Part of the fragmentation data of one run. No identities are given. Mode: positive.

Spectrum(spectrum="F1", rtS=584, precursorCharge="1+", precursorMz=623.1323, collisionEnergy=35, ions=[(199.075,7),(217.087,5),(225.054,22),(243.065,55),(261.075,28),(269.043,24),(287.054,100),(305.065,97),(331.044,86),(349.055,6)])

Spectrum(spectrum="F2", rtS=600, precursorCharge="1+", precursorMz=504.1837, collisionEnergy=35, ions=[(212.094,100)])

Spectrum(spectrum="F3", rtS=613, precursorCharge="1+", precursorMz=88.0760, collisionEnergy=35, ions=[(52.054,23),(57.428,23),(72.081,100)])

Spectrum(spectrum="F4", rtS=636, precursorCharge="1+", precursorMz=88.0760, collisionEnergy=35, ions=[(54.406,22),(72.081,100),(81.116,31)])

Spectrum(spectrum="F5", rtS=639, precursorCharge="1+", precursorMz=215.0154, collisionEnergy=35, ions=[(110.936,5),(158.868,5),(182.083,5),(215.016,100)])

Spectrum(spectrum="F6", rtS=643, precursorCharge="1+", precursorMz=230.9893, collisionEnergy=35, ions=[(95.915,31),(114.011,35),(133.078,35),(141.001,100),(158.027,94)])

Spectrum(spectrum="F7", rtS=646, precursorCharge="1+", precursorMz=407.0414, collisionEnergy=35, ions=[(215.016,100)])

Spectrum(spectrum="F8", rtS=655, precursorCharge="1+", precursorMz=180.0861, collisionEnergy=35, ions=[(63.095,73),(73.977,71),(76.030,75),(113.043,100)])

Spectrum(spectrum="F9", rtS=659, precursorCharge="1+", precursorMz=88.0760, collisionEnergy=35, ions=[(51.228,34),(51.580,32),(54.404,32),(62.172,34),(64.015,37),(72.082,100)])

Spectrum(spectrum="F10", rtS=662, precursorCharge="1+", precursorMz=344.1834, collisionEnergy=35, ions=[(212.095,100)])

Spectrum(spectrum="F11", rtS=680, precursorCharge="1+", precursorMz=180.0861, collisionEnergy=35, ions=[(67.586,92),(72.034,90),(78.372,100)])

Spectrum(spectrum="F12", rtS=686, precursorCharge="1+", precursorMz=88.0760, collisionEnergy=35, ions=[(50.636,29),(59.710,30),(60.584,29),(66.402,30),(67.602,33),(72.081,100),(86.105,34)])

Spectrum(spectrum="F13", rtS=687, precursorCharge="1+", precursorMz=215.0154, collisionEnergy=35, ions=[(50.197,63),(51.679,61),(91.287,100),(111.197,95),(177.024,86),(215.017,89)])

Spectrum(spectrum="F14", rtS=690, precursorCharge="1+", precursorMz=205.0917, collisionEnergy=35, ions=[(63.328,8),(78.444,7),(84.081,13),(90.261,6),(106.498,8),(149.023,73),(153.729,7),(205.092,100)])

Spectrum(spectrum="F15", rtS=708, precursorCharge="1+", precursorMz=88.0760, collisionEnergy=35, ions=[(72.082,100),(80.383,43)])

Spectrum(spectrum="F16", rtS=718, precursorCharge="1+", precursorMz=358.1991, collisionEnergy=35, ions=[(212.094,100)])

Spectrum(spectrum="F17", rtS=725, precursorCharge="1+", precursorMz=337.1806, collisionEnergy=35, ions=[(191.076,100)])

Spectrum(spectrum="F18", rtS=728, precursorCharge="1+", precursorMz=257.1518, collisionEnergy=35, ions=[(90.092,2),(212.095,100)])

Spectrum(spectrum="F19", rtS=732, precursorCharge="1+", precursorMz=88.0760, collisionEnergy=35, ions=[(72.081,100),(80.536,28)])

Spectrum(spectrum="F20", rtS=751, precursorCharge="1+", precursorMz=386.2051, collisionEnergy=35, ions=[(60.056,6),(70.066,2),(116.071,9),(130.097,2),(157.108,2),(158.092,5),(175.119,100),(212.095,81)])

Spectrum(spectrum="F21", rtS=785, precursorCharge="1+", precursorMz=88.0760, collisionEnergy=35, ions=[(52.541,36),(52.624,40),(57.624,40),(72.082,100),(84.490,42)])

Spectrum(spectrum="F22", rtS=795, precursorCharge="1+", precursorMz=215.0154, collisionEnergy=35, ions=[(90.091,97),(103.903,65),(145.008,70),(179.918,81),(215.016,100)])

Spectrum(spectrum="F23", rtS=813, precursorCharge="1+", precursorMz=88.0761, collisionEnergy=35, ions=[(69.107,17),(72.081,100)])

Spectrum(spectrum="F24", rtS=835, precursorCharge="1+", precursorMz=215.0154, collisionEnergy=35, ions=[(51.049,75),(90.879,99),(206.908,100)])

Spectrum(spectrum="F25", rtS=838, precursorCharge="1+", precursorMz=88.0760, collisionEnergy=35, ions=[(56.778,23),(58.576,24),(64.946,22),(66.555,22),(72.081,100),(74.654,23),(76.580,21),(78.616,22),(79.389,20),(85.393,24)])

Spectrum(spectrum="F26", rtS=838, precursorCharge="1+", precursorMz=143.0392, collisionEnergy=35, ions=[(60.087,3),(68.960,3),(97.008,17),(98.060,4),(102.013,4),(120.024,100)])

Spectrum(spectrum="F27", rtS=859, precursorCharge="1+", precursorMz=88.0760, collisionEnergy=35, ions=[(52.851,26),(67.826,25),(72.081,100)])

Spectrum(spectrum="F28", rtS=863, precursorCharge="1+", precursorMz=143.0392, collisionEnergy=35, ions=[(63.052,2),(91.020,3),(97.008,18),(102.013,3),(120.023,100),(124.937,3),(125.097,3)])

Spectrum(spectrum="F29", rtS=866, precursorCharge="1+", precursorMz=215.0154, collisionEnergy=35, ions=[(159.054,93),(168.161,80),(174.057,82),(181.027,100),(181.065,88)])

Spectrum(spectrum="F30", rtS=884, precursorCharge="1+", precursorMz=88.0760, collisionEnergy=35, ions=[(55.910,25),(67.961,31),(71.068,25),(72.082,100)])

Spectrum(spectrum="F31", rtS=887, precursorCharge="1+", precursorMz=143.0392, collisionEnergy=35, ions=[(78.998,2),(97.008,17),(97.102,4),(120.024,100),(143.040,4)])

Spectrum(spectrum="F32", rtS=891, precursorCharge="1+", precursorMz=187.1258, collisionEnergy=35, ions=[(83.086,15),(88.022,100),(170.118,17),(187.127,50)])

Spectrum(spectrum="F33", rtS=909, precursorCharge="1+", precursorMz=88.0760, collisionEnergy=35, ions=[(55.556,31),(56.005,37),(60.883,36),(62.139,31),(72.081,100)])

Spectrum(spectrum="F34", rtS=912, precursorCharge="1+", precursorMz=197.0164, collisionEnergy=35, ions=[(53.935,3),(81.926,4),(104.915,5),(174.001,94),(174.985,100),(192.012,10)])

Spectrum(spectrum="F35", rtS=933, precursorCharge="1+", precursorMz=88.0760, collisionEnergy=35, ions=[(52.642,26),(53.285,22),(66.263,22),(72.081,100)])

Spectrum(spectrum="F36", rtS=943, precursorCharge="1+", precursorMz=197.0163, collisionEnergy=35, ions=[(51.064,4),(174.001,98),(174.985,100),(192.012,7)])

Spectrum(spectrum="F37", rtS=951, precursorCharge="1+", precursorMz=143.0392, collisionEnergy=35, ions=[(97.008,16),(98.060,2),(102.014,4),(119.989,2),(120.024,100),(143.040,5)])

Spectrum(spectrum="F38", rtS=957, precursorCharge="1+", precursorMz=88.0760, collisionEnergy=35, ions=[(50.344,20),(50.759,18),(52.021,21),(53.779,20),(55.351,23),(60.707,25),(72.081,100)])

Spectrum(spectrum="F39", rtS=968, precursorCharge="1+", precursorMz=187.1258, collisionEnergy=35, ions=[(83.086,41),(88.022,100),(128.954,22),(187.126,53)])

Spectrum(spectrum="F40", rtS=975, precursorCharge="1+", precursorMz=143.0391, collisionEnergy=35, ions=[(97.008,11),(97.102,3),(98.060,3),(102.013,4),(120.024,100),(120.059,2)])

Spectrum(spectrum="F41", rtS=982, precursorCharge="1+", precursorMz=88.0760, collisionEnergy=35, ions=[(57.101,20),(60.579,18),(61.537,17),(63.931,17),(65.353,22),(72.081,100)])

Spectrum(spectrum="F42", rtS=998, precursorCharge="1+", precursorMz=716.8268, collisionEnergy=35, ions=[(128.953,98),(340.881,4),(380.873,4),(446.845,100),(464.856,9),(486.837,22)])

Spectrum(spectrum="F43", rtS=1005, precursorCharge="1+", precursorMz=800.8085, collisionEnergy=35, ions=[(128.953,100),(446.845,3),(552.810,10)])

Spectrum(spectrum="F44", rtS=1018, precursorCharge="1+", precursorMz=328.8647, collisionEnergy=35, ions=[(144.927,19),(160.901,100)])

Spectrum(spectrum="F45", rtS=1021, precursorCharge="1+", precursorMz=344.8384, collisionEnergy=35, ions=[(144.927,3),(160.901,90),(176.875,100)])

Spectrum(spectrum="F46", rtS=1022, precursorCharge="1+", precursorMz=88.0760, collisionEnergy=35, ions=[(72.081,100)])

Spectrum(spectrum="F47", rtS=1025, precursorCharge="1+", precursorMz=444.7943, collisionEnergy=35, ions=[(160.901,21),(176.875,100),(282.839,5)])

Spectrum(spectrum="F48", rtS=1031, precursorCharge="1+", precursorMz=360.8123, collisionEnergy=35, ions=[(160.901,13),(176.875,100)])

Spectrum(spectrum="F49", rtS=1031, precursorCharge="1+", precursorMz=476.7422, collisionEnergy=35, ions=[(176.875,100),(314.786,9)])

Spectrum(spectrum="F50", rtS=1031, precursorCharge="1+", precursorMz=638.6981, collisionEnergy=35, ions=[(176.875,100),(314.786,12),(452.699,2)])

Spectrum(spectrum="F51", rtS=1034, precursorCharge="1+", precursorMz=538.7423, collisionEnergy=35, ions=[(176.875,100),(314.787,19)])

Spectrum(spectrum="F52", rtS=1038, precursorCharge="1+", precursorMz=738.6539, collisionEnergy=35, ions=[(63.886,4),(76.055,4),(170.853,4),(176.875,100),(205.038,5),(280.268,4),(314.787,16),(424.232,5),(452.698,53),(582.848,5)])

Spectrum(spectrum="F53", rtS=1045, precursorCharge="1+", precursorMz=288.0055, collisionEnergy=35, ions=[(60.403,31),(69.612,33),(70.280,35),(86.531,35),(91.284,41),(105.280,40),(119.085,53),(127.081,35),(243.980,100),(246.363,36)])

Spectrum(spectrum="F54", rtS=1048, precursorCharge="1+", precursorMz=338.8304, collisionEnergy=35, ions=[(94.930,4),(176.851,4),(176.875,100)])

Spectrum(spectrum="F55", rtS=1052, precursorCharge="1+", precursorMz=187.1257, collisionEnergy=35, ions=[(83.086,16),(88.017,22),(88.022,100),(123.932,15),(128.051,15),(162.900,39),(179.841,16),(187.127,50)])

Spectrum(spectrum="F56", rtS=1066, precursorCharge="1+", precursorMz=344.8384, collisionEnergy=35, ions=[(85.052,4),(122.028,4),(144.927,5),(160.901,100),(164.108,4),(176.875,91),(256.904,14)])

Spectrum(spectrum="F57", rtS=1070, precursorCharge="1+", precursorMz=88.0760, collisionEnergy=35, ions=[(72.081,100),(77.129,27),(84.518,30)])

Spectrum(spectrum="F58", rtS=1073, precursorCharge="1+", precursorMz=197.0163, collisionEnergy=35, ions=[(146.830,6),(174.001,85),(174.984,100)])

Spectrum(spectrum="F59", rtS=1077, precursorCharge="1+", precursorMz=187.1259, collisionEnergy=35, ions=[(83.086,24),(88.022,100),(146.925,33),(187.127,39)])

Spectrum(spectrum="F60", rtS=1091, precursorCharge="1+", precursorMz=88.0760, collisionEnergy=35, ions=[(52.742,19),(57.399,18),(61.136,22),(62.375,19),(71.437,19),(72.081,100),(78.711,20)])

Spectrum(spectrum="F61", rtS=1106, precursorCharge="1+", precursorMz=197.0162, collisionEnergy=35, ions=[(53.047,3),(85.911,4),(132.038,3),(138.960,4),(156.973,5),(174.001,93),(174.985,100),(192.012,7)])

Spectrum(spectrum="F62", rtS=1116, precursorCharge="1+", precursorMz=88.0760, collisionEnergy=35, ions=[(51.091,20),(59.972,20),(72.081,100),(86.062,21)])

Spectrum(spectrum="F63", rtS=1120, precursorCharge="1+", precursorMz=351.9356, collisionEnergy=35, ions=[(52.042,35),(110.125,44),(137.922,48),(286.326,56),(316.900,100),(334.911,75)])

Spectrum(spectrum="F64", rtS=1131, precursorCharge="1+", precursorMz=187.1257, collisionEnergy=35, ions=[(53.020,12),(88.022,100),(169.086,21),(170.908,15),(187.126,66)])

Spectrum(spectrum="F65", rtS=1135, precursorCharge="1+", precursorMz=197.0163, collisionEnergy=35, ions=[(81.948,3),(94.130,3),(155.989,5),(156.974,5),(174.001,87),(174.984,100),(188.000,3),(192.011,4)])

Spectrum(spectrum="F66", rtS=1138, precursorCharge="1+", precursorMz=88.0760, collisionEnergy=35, ions=[(72.081,100),(75.876,30),(86.152,26)])

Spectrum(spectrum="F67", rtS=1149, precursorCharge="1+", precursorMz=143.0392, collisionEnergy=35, ions=[(97.008,16),(97.102,3),(102.013,4),(120.023,100),(143.040,2)])

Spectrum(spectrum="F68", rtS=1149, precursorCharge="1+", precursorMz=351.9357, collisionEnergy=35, ions=[(65.146,40),(91.285,62),(114.429,40),(124.008,44),(159.287,41),(287.401,41),(316.901,100)])

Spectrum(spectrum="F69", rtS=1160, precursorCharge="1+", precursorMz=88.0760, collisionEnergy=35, ions=[(50.857,28),(53.009,21),(64.197,23),(72.081,100)])

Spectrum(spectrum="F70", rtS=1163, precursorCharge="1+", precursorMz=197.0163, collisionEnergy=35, ions=[(54.072,2),(81.869,3),(156.975,4),(174.000,94),(174.984,100),(192.012,10)])

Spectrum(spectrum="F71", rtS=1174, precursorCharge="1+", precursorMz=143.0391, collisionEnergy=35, ions=[(78.997,2),(97.008,15),(102.013,4),(120.024,100),(143.039,4)])

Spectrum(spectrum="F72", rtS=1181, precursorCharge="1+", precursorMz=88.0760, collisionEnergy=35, ions=[(57.577,25),(69.087,22),(72.082,100)])

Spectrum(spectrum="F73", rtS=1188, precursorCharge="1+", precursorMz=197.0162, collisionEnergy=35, ions=[(153.962,3),(155.991,3),(158.897,3),(174.000,100),(174.985,89),(189.894,3),(192.011,8)])

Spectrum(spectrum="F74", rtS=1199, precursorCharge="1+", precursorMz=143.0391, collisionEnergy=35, ions=[(97.008,19),(98.060,3),(102.014,4),(120.024,100),(143.040,4)])

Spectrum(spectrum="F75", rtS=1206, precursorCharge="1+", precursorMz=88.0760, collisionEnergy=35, ions=[(51.189,21),(59.832,19),(72.081,100),(72.877,24),(79.119,24),(84.239,24),(86.439,26)])

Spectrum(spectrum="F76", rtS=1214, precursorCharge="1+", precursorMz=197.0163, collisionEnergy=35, ions=[(90.050,3),(174.001,100),(174.985,97),(192.012,6)])

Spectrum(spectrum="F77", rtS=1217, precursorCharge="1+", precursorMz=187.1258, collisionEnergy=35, ions=[(83.086,27),(88.022,100),(90.890,17),(156.059,15),(187.127,59)])

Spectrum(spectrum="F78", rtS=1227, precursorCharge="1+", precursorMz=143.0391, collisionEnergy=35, ions=[(97.008,17),(102.013,5),(120.024,100)])

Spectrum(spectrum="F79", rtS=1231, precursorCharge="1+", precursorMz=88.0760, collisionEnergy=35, ions=[(57.412,18),(72.081,100)])

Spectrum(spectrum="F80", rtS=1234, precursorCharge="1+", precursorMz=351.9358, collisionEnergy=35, ions=[(54.574,40),(54.630,44),(55.325,36),(90.345,38),(91.286,55),(118.295,46),(119.092,41),(156.709,46),(316.898,100),(334.910,60)])

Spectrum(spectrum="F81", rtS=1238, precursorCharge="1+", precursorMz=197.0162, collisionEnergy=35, ions=[(155.990,4),(174.001,90),(174.985,100),(192.011,5)])

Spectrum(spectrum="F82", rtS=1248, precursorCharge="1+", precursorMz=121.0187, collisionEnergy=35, ions=[(60.666,87),(81.524,100),(105.566,90)])

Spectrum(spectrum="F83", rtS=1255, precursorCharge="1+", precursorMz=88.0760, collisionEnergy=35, ions=[(60.529,19),(72.081,100)])

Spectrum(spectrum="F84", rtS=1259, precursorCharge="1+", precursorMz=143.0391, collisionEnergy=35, ions=[(97.008,14),(102.013,5),(120.024,100),(143.039,3)])

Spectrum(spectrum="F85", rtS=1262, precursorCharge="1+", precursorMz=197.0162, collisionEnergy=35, ions=[(127.946,3),(155.990,3),(156.974,3),(174.001,100),(174.985,99),(192.012,8),(195.058,3),(197.017,5)])

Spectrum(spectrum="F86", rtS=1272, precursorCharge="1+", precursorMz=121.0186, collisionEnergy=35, ions=[(60.823,85),(67.376,88),(69.428,100)])

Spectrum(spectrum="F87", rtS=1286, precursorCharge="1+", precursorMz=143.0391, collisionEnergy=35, ions=[(97.008,13),(97.102,2),(120.023,100)])

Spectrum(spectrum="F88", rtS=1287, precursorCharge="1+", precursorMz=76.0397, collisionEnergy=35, ions=[(56.043,69),(58.363,73),(76.040,100)])

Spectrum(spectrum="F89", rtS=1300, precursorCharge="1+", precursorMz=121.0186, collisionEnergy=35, ions=[(75.780,47),(83.703,50),(91.287,100),(91.989,60)])

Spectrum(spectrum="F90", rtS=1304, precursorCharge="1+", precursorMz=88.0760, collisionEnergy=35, ions=[(62.530,14),(72.081,100)])

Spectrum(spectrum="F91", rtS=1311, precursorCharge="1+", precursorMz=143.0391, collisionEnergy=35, ions=[(78.997,2),(97.008,15),(97.102,3),(98.060,2),(102.013,2),(120.023,100),(124.938,3),(143.041,3)])

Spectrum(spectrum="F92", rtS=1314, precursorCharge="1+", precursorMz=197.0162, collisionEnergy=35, ions=[(75.055,2),(156.974,3),(174.001,97),(174.985,100),(192.012,8)])

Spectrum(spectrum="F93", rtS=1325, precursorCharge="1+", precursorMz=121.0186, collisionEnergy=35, ions=[(50.539,61),(54.248,61),(59.210,64),(65.917,67),(67.721,68),(72.871,62),(74.792,72),(76.848,73),(91.288,100),(96.635,65)])

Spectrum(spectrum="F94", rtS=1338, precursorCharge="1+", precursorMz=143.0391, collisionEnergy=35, ions=[(97.008,18),(98.061,2),(120.024,100),(143.040,3)])

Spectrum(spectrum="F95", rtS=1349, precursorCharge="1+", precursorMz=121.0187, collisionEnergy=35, ions=[(62.198,80),(66.006,81),(66.239,95),(67.365,73),(79.722,79),(90.833,94),(106.879,100)])

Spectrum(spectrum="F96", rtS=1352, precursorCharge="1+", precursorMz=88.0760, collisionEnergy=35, ions=[(64.006,21),(72.081,100)])

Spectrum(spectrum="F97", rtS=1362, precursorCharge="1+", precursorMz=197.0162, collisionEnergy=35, ions=[(65.032,5),(70.040,5),(79.000,5),(131.055,5),(155.991,5),(174.001,97),(174.985,100),(192.011,10)])

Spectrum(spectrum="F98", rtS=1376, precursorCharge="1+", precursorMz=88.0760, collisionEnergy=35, ions=[(53.800,20),(62.432,20),(72.081,100)])

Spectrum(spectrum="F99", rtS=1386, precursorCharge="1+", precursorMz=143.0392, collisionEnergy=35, ions=[(52.947,3),(97.008,16),(115.082,3),(120.024,100)])

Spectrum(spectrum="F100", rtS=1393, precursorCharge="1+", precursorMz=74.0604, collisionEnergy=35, ions=[(71.823,100)])

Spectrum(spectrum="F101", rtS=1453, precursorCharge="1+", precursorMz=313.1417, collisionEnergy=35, ions=[(91.054,100),(91.078,2),(149.023,44),(176.107,3),(193.133,6),(221.128,3),(239.139,3)])

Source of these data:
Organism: Mus musculus
Acquired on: Thermo Q Exactive Orbitrap
Study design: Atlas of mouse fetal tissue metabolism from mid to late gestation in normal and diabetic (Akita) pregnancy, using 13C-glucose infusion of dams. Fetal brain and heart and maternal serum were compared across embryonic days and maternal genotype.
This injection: health: normal pregnancy (euglycemic); genotype: wild type dam; material: maternal serum; treatment: 13C-glucose infusion of dam for 3 hours; time: embryonic day 15
Project: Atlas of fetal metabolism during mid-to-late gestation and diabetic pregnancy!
